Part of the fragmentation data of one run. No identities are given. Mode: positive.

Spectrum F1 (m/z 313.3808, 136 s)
113.1192 19
203.1782 33
214.0355 16
251.9115 17
252.9977 15
257.2090 29
265.9261 31
267.0477 16
268.9382 30
269.8765 30
271.0251 18
276.3347 15
288.1122 20
294.3062 24
294.8184 35
295.2206 14
296.1685 100
296.8655 27

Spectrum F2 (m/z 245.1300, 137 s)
119.1152 17
120.1529 34
129.1232 24
134.9596 17
145.0694 20
157.0579 19
163.1737 36
164.9973 40
181.1748 38
185.1115 24
199.1066 75
208.9462 28
217.1613 100
225.1780 56
225.9749 16
227.0800 26
227.2760 17
229.1178 26

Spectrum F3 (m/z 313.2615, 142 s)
101.1339 24
137.0197 30
165.0115 30
170.1689 30
172.1372 24
190.9002 26
205.0178 27
237.1736 36
267.9944 37
269.7914 49
281.0757 24
285.8352 25
286.1038 29
294.0035 49
294.2375 39
295.1836 53
296.2898 100
297.1895 66

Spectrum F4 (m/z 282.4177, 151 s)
123.1590 6
125.1070 9
135.1364 15
149.0999 8
153.1535 7
165.1570 8
177.1364 7
184.0819 8
209.1432 9
226.0289 14
245.1383 15
247.2357 96
248.1851 11
262.9725 11
263.2040 20
264.0203 7
265.2017 100
266.2858 7

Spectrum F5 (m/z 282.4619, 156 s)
111.0856 14
121.0667 10
139.1332 11
149.1456 13
151.1339 9
163.1035 13
165.0371 8
177.0666 8
191.1637 14
205.1029 8
226.0716 12
237.0329 10
245.1392 15
247.2294 100
263.0973 32
264.0352 11
265.1840 70
266.2118 11

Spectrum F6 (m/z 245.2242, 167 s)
107.0842 17
120.0934 63
135.0391 17
143.0844 21
158.1634 17
165.1266 21
175.9593 23
180.9677 20
183.0235 17
188.0097 17
199.1199 100
201.8620 34
215.1489 33
217.1105 51
223.2365 23
225.1238 42
227.1712 49
228.1275 33

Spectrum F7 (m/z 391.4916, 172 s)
149.0227 100
149.9566 14
166.9904 9
227.0712 12
249.1246 13
250.9694 20
267.1976 15
268.1418 45
269.1700 19
271.0381 27
272.0173 11
278.9940 17
280.1666 13
335.1994 10
344.0419 11
346.7133 8
374.2285 22
377.1531 9

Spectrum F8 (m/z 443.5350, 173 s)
199.1165 9
228.0739 30
229.0991 13
245.1297 100
246.1509 27
310.1479 19
312.0567 14
398.1980 14
398.9100 13
421.6516 12
424.2358 11
425.2297 97
426.2332 35
426.7037 13
427.2020 16
427.3686 9
428.0845 13
433.0232 17

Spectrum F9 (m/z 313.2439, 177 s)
123.0832 41
147.0527 43
173.1563 83
175.0845 47
199.9906 35
207.0843 42
237.1755 71
249.2561 44
251.0555 64
257.2625 81
277.0900 35
285.9705 70
294.1125 39
294.9995 47
295.9869 68
296.3049 100
296.9618 59
297.2591 89

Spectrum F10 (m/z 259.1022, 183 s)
135.0839 34
144.0204 100
163.0219 46
173.0225 38
173.9390 78
195.0842 26
197.0142 52
214.9907 57
216.0533 37
225.2094 29
229.7986 31
231.0399 84
235.8138 43
237.9904 29
239.0738 76
239.9412 76
240.2427 50
241.8843 39

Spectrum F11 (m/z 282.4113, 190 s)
111.0978 11
121.1247 20
149.1942 16
150.1162 9
163.1363 19
164.9962 11
171.1140 9
177.1311 16
226.0751 17
235.9905 15
237.1198 28
245.0836 18
247.1965 100
248.2464 15
263.1258 37
263.9351 9
265.2300 94
266.2354 32

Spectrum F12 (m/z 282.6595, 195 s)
121.0560 10
138.0534 14
139.1299 19
149.0894 20
163.0771 18
177.1411 16
191.1876 13
206.9631 10
211.0153 10
213.1791 11
226.0781 16
237.1375 11
241.0716 11
247.2955 100
248.1861 17
263.1957 48
263.9260 10
265.1582 85

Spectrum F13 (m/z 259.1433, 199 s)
105.0843 22
117.1146 34
130.0659 39
159.0219 29
167.1248 22
173.9422 100
184.9593 27
187.0166 60
215.1773 20
219.2122 31
221.0843 30
227.0841 20
233.1583 24
235.8348 29
240.0833 60
240.9896 43
256.8345 32
257.2323 24

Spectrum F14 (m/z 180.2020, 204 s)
152.1259 100
159.8674 10
162.1153 8
162.9178 80
163.1373 22

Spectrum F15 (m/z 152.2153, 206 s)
123.0481 100
131.9544 10

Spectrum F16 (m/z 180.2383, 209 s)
137.9274 5
139.1153 14
150.0851 21
152.1714 100
158.9741 20
162.1435 17
163.0994 58
164.0530 13

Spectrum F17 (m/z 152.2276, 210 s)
108.9274 29
133.0545 100

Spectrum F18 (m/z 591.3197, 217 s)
385.9624 5
387.9359 7
388.7189 7
411.0519 6
412.1077 42
413.0967 100
414.1227 13
430.0396 24
430.3613 17
430.8798 23
431.2139 24
431.8411 9
432.0560 11
432.4593 12
432.7133 9
433.0815 9
475.5090 18
475.8125 11

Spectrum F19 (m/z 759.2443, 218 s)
578.1007 12
580.0198 100
580.2349 12
581.1357 34
590.9194 39
591.1975 17
592.1281 27
674.4597 14
698.7946 12
703.2725 14
711.0933 13
711.8350 26
712.9290 12
714.3196 12
721.0452 11
739.6790 16
740.1227 12
748.1526 11

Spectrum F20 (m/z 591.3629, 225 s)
310.8354 33
333.9399 37
411.1470 31
413.0763 100
483.4108 33
498.4597 34
500.0201 35
515.9022 33
529.7382 39
530.1018 39
531.0367 59
545.1591 75
546.7595 38
554.9565 32
560.6418 33
571.5986 51
572.0070 61
572.8469 55

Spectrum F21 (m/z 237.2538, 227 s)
118.0810 100
149.9835 8
177.0420 11
177.8697 5
194.9989 23

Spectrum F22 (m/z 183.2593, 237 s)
111.0833 22
114.1352 11
121.0951 80
127.1144 11
135.1767 14
137.0531 38
138.1781 46
139.9680 29
140.1197 27
141.9699 47
142.8648 22
152.1735 7
153.1296 57
159.8341 30
163.0512 100
163.9631 87
165.1440 81
168.0100 4

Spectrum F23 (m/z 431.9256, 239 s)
415.2119 100
416.2203 19
430.3058 15

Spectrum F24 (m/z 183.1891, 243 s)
101.0844 11
105.0217 12
107.0334 39
107.9914 51
119.1155 39
121.1319 20
125.1467 14
135.1357 100
136.0954 17
139.0695 88
140.1781 24
141.9524 44
153.0533 9
162.9022 25
163.1368 22
163.9439 46
165.0468 58
180.0217 13

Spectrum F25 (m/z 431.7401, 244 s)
177.1135 4
310.0618 6
384.2557 4
403.1365 18
412.2369 15
412.9471 4
413.2425 5
414.0013 7
415.2017 100
416.2029 23

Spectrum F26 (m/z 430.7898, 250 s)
169.1147 18
181.0719 14
207.1023 30
209.0555 13
221.0531 14
234.1152 59
235.0359 13
267.1299 45
310.1620 25
398.2647 91
411.1025 17
412.2419 40
413.1552 41
413.3463 15
414.2000 17
415.1867 100
428.3237 44
429.2544 21

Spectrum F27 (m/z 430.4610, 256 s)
150.1379 23
193.0387 30
219.0217 21
221.0956 21
234.1793 60
261.0206 34
267.0739 40
366.1318 22
368.2668 32
382.0853 30
398.2060 67
399.2478 25
410.4950 17
411.0092 25
412.2088 100
413.0601 17
413.3492 51
415.2173 47

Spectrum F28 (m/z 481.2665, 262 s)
277.0406 5
288.0373 7
301.0555 21
302.0662 31
303.0698 100
304.0517 14
319.0671 12
320.0423 24
427.0601 10
445.0535 13
463.0875 22
464.0767 7

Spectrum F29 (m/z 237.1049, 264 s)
107.9960 5
118.0659 100
150.0318 7
159.0203 8
177.1039 7
195.0083 18
201.1252 14
207.1072 6
217.0561 7
219.1118 23

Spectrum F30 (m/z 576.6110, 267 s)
183.1416 12
211.1288 38
212.0821 5
223.1131 9
251.1262 60
252.1314 9
326.1608 93
327.1752 12
433.2973 5
439.2811 9
461.2553 100
462.2397 29

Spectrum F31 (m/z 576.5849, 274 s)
183.1589 23
211.0926 26
212.1275 7
223.1803 8
251.0954 57
252.1275 9
326.1278 86
327.1807 16
392.2094 8
439.2495 15
461.2459 100
462.2319 22
516.5174 6
540.0485 11
557.1858 10
557.9082 12
558.2271 7
559.1038 9

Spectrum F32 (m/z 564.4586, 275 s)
209.1905 5
322.2596 22
435.2937 46
453.3081 4
545.1956 21
546.1489 14
547.2557 47
548.3454 100

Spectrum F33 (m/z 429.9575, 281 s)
216.1028 6
281.0120 6
309.9682 7
351.0817 8
359.2241 6
369.0943 7
383.0406 5
384.2667 6
394.2022 7
398.0817 17
410.2943 68
410.9666 10
411.2137 27
412.2711 100
413.2547 32
414.1867 6
415.1727 7
428.2681 8

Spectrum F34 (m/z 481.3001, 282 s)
277.0267 5
288.0433 6
293.0515 6
301.0749 21
302.0433 50
303.0435 100
304.0780 16
305.0256 4
319.0495 22
320.0370 38
321.0378 9
445.0431 19
446.0476 6
463.0310 9

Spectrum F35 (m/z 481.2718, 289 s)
292.9630 15
301.0372 31
302.0378 63
303.0642 100
304.0954 15
319.0394 28
320.0719 54
321.0786 15
391.9417 10
434.1691 8
436.0273 11
444.1632 10
445.1391 15
446.0172 8
462.1291 20
463.0434 33
464.2059 18
464.9802 22

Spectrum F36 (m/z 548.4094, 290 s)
177.0840 8
205.0281 11
218.9982 6
248.9716 10
371.0674 7
385.8264 6
396.8762 6
415.2225 7
500.9885 8
503.2216 79
504.2243 16
510.9853 8
513.0980 16
525.0008 7
530.0283 14
530.3651 8
531.1694 100
532.1262 23

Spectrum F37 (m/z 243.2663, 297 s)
125.1066 5
159.1379 8
167.1763 7
168.0669 87
169.0518 9
171.0531 4
172.0280 26
184.8772 5
186.0125 100
186.9198 8
198.0413 5
199.1071 8
200.9635 5
216.0507 12
218.9595 6
223.0147 99
223.9620 21
224.0979 9

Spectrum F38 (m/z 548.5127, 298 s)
248.9529 11
292.0474 10
459.2301 11
501.1465 14
501.8717 25
503.2191 56
503.9480 9
504.1576 14
506.0035 12
511.0443 15
513.1434 22
529.0879 19
529.3112 13
529.7630 10
530.0160 23
530.2212 17
531.1752 100
532.1099 25

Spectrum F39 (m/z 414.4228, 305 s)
169.1796 10
185.1417 10
211.1506 10
343.2548 57
344.2601 12
360.0688 9
369.0567 11
394.1362 13
395.2149 19
396.3047 100
397.0528 25
397.3099 20
398.2630 34
399.2593 43
406.1955 12
410.2621 41
411.2895 12
412.3116 80

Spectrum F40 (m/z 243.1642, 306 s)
168.0502 100
169.0633 9
186.0483 75
187.0857 5
223.0488 30
224.1885 5
225.1074 9

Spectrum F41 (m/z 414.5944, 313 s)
126.1140 11
131.1462 13
147.1314 17
157.1035 14
197.0949 25
201.0841 9
257.0744 13
301.1007 21
342.1995 11
343.1732 17
344.3236 12
360.0642 30
384.1469 10
395.0999 15
396.2813 100
397.2288 18
398.1912 29
399.3231 38

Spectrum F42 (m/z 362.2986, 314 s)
304.0566 7
316.1068 6
319.0582 55
320.0882 9
326.1947 14
344.0788 100
345.0837 19

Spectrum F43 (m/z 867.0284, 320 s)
394.2840 6
412.2937 37
413.3250 12
414.3271 5
720.4031 100
721.3563 51
722.3593 23

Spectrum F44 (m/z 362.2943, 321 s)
181.0590 4
243.0833 9
303.0980 6
315.2227 8
316.0989 5
319.0573 43
319.7866 5
320.0734 7
325.1677 5
326.1948 27
327.1444 8
334.3429 6
339.0219 5
343.0694 25
344.0690 100
345.0438 21
345.4106 9
345.9706 9

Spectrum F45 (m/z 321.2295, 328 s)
261.0232 100
262.0295 17
301.0409 17
302.0417 7

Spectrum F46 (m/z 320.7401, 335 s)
261.0222 100
262.0662 8
263.0299 5
272.0533 6
273.0088 4
301.0318 76
302.0496 14
303.0538 4
303.9513 9

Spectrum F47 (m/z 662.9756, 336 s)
341.0486 56
342.0549 12
343.0349 100
344.0287 17
607.3558 4

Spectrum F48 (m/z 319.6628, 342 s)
261.0325 41
262.9836 8
271.9561 7
273.1038 10
277.0522 5
283.1416 5
300.0623 6
301.0375 100
302.0571 18
304.0254 11
305.0334 4

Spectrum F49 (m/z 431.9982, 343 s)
239.2676 31
251.0892 26
253.0023 20
272.3032 22
277.1066 19
314.1156 20
345.0659 25
358.2476 31
375.8660 21
394.4108 39
401.2902 26
402.2886 20
412.2981 100
413.2289 64
415.1154 24
415.3142 30
430.1396 57
430.3466 27

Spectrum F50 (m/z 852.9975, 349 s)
398.3019 21
399.2710 7
706.3920 100
707.3918 48
708.3864 14

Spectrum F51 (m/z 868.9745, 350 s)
366.2098 6
380.3233 8
398.3279 66
399.2968 26
400.3184 5
706.4423 100
707.4136 50
708.3583 12
722.3791 92
723.4077 44
724.3430 13

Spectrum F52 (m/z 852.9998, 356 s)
398.3477 27
399.3642 5
706.4420 100
707.3660 50
708.3796 13

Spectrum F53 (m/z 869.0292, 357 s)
380.2799 5
398.3314 32
399.3512 8
560.3621 9
706.4347 100
707.3978 49
708.3766 12
722.4410 96
723.4256 50
724.3312 12

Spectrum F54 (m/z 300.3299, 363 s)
240.0308 6
241.0214 22
242.0423 14
243.0533 6
256.0248 9
257.0591 7
271.0296 100
272.0500 45
273.0436 6
285.0417 5

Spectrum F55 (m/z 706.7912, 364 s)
380.3442 25
381.3200 9
398.3483 42
399.3082 12
560.3309 100
561.3451 38
562.3221 8
688.3395 19
688.8493 8
689.2150 8
689.9120 6

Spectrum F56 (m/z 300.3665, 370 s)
240.0755 6
241.0520 17
242.0069 11
243.0698 6
256.0370 9
257.0552 5
271.0303 81
272.0120 33
281.1548 6
282.0628 6
283.0291 100

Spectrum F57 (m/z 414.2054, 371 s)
126.1469 5
173.1511 5
197.1140 6
251.1134 5
382.2206 6
394.2568 12
396.2626 59
397.3427 17
398.3662 4
412.3016 100

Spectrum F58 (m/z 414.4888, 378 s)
147.0651 5
184.0841 4
253.2020 6
285.1155 4
350.2266 6
355.0480 8
358.2263 5
369.1308 15
379.0937 5
383.1758 5
385.2799 4
388.0688 6
395.2378 9
396.2970 100
396.9930 12
397.2804 33
398.0936 9
398.4140 7

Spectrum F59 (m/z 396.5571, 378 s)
126.1307 18
148.0423 16
150.1280 15
157.0900 55
159.1087 37
162.1706 42
186.0772 22
197.0735 15
231.2626 15
312.2227 16
325.2480 100
366.3194 22
378.2599 60
379.0909 15
379.3048 15
380.2675 88
381.2910 34
382.2171 17

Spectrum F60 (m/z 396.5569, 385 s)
147.1369 28
157.1562 49
223.1601 33
230.1807 25
253.1365 31
271.1733 39
274.1109 53
325.3089 91
350.1764 37
353.1896 31
359.0575 33
366.1465 30
368.0580 96
377.1113 100
378.1789 96
379.2822 48
380.1807 35
381.2790 39

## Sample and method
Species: Fungi
Acquired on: amaZon X
Preparation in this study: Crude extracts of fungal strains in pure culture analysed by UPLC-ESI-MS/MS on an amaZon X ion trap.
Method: UPLC-ESI-MS/MS, amaZon X
Material: crude extract of pure fungal culture
Setting: root endosphere isolate
Title: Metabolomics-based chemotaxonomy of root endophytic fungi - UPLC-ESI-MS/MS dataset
